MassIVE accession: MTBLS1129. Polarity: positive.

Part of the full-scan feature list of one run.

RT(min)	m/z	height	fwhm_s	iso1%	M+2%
1.12	158.962	4.6e3	32	-	-
1.13	215.092	6.5e3	134	-	-
1.13	194.156	3.9e3	3	-	-
1.13	173.000	3.5e3	11	-	-
1.15	257.975	1.1e4	15	-	-
1.15	275.984	2.5e3	16	-	-
1.16	130.966	1.0e4	84	-	-
1.16	239.969	3.9e3	3	-	-
1.17	194.151	3.9e3	5	-	-
1.17	130.017	4.0e3	38	-	-
1.17	254.997	3.5e3	4	-	-
1.17	311.123	2.5e3	5	19	-
1.17	175.048	2.1e3	5	-	-
1.18	220.166	2.1e3	3	-	-
1.18	325.919	2.9e3	20	-	-
1.20	236.992	3.0e3	2	-	-
1.20	271.151	2.1e3	3	-	-
1.22	216.083	2.3e3	3	-	-
1.23	242.002	2.2e3	4	-	-
1.23	258.130	2.2e3	15	-	-
1.24	218.974	2.7e3	40	-	-
1.24	111.009	2.2e3	73	-	-
1.24	279.907	2.5e3	6	-	-
1.25	272.933	4.2e3	14	-	-
1.26	182.985	2.8e3	32	-	-
1.27	254.997	4.0e3	2	-	-
1.27	307.909	2.0e3	6	-	-
1.27	216.086	2.3e3	4	-	-
1.28	290.086	9.4e3	5	12	-
1.28	177.953	4.6e3	13	-	-
1.29	255.000	3.7e3	7	-	-
1.29	220.166	2.3e3	3	-	-
1.30	259.974	2.1e3	2	-	-
1.31	239.969	3.8e3	8	-	-
1.31	236.992	2.6e3	3	-	-
1.31	271.916	2.3e3	3	-	-
1.32	282.907	2.5e3	22	-	-
1.33	218.148	1.1e4	4	-	-
1.34	220.169	2.3e3	3	-	-
1.36	241.995	2.7e3	14	-	-
1.36	308.954	3.0e3	22	-	-
1.36	301.076	1.9e3	8	-	-
1.37	216.083	2.6e3	5	-	-
1.37	230.889	2.5e3	59	-	-
1.38	316.052	3.7e3	96	-	-
1.38	275.990	2.5e3	2	-	-
1.39	257.975	1.2e4	4	-	-
1.39	289.926	5.9e3	58	-	-
1.39	291.964	3.5e3	52	-	-
1.39	263.928	2.8e3	48	-	-
1.39	307.908	2.2e3	7	-	-
1.39	220.169	2.6e3	4	-	-
1.40	255.945	1.0e4	31	-	-
1.41	279.907	2.8e3	36	-	-
1.41	254.997	3.6e3	2	-	-
1.41	236.986	2.7e3	3	-	-
1.41	259.974	2.1e3	3	-	-
1.42	257.975	1.1e4	2	-	-
1.45	239.969	3.4e3	4	-	-
1.45	182.989	2.0e3	2	-	-
1.47	255.942	8.2e3	2	-	-
1.47	258.133	3.3e3	2	-	-
1.48	216.089	2.4e3	5	-	-
1.49	306.081	6.4e3	7	-	-
1.49	284.099	3.8e3	6	-	-
1.49	388.044	2.7e3	2	-	-
1.49	275.987	2.2e3	3	-	-
1.49	413.082	2.2e3	4	-	-
1.49	322.054	1.9e3	8	-	-
1.49	574.161	3.0e3	5	34	-
1.50	159.027	1.1e4	8	-	-
1.50	269.086	5.7e3	6	-	-
1.50	119.035	5.6e3	6	-	-
1.50	229.152	5.5e3	4	-	-
1.50	237.989	3.7e3	6	-	-
1.50	154.021	3.2e3	6	-	-
1.50	369.012	2.6e3	6	-	-
1.50	371.051	8.8e3	6	17	-
1.50	429.067	7.0e3	7	-	-
1.50	258.130	3.5e3	9	16	-
1.50	388.039	2.7e3	7	-	-
1.50	638.110	2.1e3	5	-	-
1.51	412.076	8.9e3	6	-	-
1.51	482.999	5.0e3	6	-	-
1.51	193.002	4.9e3	5	-	-
1.51	205.021	2.6e3	6	-	-
1.51	337.061	2.5e3	6	26	-
1.51	396.099	2.5e3	6	28	-
1.51	621.119	2.5e3	5	33	-
1.51	569.154	2.3e3	5	30	-
1.52	77.039	9.2e3	1	-	-
1.52	188.920	8.7e3	1	-	-
1.52	88.023	8.4e3	2	-	-
1.52	163.028	8.2e3	2	-	-
1.52	100.113	6.3e3	1	-	-
1.52	220.876	5.6e3	1	-	-
1.52	491.830	5.4e3	3	-	-
1.52	368.846	4.9e3	3	-	-
1.52	467.022	3.6e3	1	-	-
1.52	428.005	3.1e3	2	-	-
